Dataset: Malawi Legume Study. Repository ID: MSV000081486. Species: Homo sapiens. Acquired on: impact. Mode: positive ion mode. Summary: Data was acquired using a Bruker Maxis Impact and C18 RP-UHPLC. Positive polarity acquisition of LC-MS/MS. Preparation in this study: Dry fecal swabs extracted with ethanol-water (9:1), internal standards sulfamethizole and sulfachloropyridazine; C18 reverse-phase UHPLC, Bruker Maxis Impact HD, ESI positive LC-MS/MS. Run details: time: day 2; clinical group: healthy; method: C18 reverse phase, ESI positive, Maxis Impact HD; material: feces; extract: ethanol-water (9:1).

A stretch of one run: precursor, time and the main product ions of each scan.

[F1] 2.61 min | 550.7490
550.743 12
493.229 7
479.709 5
440.227 7
439.216 12
403.187 6
402.190 6
353.173 6
342.220 5
324.154 9
245.153 5
240.097 6
227.100 7
204.084 32
186.075 12
169.073 5
159.094 10
130.062 7
126.054 40
117.076 8
116.069 100
84.048 12

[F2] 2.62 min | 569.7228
569.724 100
561.718 11
528.987 9
525.160 7
521.207 9
509.701 21
502.172 8
481.120 9
468.183 8
450.185 7
438.204 8
437.205 8
414.651 9
410.217 13
317.139 11
314.143 7
236.059 7
219.024 8
197.125 8
185.089 10
130.065 11
126.063 19

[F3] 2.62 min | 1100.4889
1100.487 100
985.432 10
898.412 13
897.420 30
783.335 11
622.026 12
597.288 14
496.241 20
440.223 21
439.215 72
381.175 16
342.208 25
342.166 10
324.153 20
301.127 16
296.162 13
273.132 20
256.125 9
227.102 15
204.086 15
155.078 14
130.063 10

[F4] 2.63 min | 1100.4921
1100.489 100
1098.516 7
1011.732 5
899.395 5
898.405 8
897.418 11
784.344 7
782.345 10
496.242 7
496.194 5
482.229 4
441.233 6
440.231 7
439.218 38
342.204 11
342.170 7
324.160 13
301.134 7
256.093 5
227.102 9
195.116 5
186.076 6

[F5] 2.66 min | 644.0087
644.010 100
641.003 15
620.188 4
602.030 5
573.452 4
561.696 4
546.730 4
542.017 4
488.714 4
451.162 5
418.136 4
406.185 4
400.697 4
392.140 4
293.119 4
292.173 4
213.126 7
211.152 4
187.086 4
181.061 4
147.118 4
126.058 4

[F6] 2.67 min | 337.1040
337.106 100
330.927 7
317.195 5
313.199 7
303.148 8
296.165 6
289.146 8
235.883 8
232.970 6
215.140 7
201.963 6
198.988 7
188.113 6
170.960 7
161.084 5
155.083 6
147.139 5
144.989 5
144.958 7
139.048 6
130.064 7
86.095 6

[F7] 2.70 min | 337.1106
321.204 70
319.943 52
318.989 72
316.136 85
298.117 52
274.116 57
268.929 59
247.152 52
245.142 59
243.991 59
238.069 65
215.130 91
212.030 59
201.007 59
160.112 50
150.100 63
141.070 52
128.070 76
116.003 57
103.040 100
86.098 59
84.105 74

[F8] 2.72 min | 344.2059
344.209 100
331.775 8
302.857 9
299.146 10
298.089 10
287.884 8
264.136 10
255.049 9
254.905 9
249.025 8
240.132 8
239.127 8
213.158 12
185.173 12
185.157 10
185.083 13
173.119 9
163.072 9
147.074 9
144.104 8
132.104 9
95.087 13

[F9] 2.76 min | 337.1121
332.186 53
331.195 77
319.155 55
317.155 51
310.071 100
274.102 43
249.147 47
237.074 43
233.080 53
226.979 51
215.062 45
207.072 60
188.070 55
177.101 64
177.073 62
166.063 89
136.075 47
130.062 64
121.102 57
117.997 60
112.075 57
84.045 57

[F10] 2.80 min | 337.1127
331.222 100
330.977 58
313.201 66
312.912 42
299.025 43
292.009 55
290.884 42
272.925 43
272.871 45
247.925 64
238.910 60
238.109 66
232.869 43
226.105 74
225.101 51
206.053 47
198.045 58
174.089 53
149.058 40
143.121 66
120.079 68
113.151 74

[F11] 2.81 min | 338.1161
331.219 98
327.142 96
310.885 52
298.902 41
290.895 57
277.089 59
268.280 70
260.110 59
250.942 41
248.926 50
238.067 61
220.961 48
213.053 54
209.079 100
208.989 72
196.083 65
161.047 41
143.116 52
136.923 78
124.020 41
122.098 70
86.095 80

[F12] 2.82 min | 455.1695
455.175 11
453.188 7
413.421 6
391.687 7
386.661 7
372.170 7
372.026 7
334.107 6
333.100 22
332.098 100
314.092 18
288.085 6
286.089 6
272.080 8
271.080 10
214.097 6
200.081 9
173.021 6
165.098 9
164.071 12
140.066 8
136.076 15
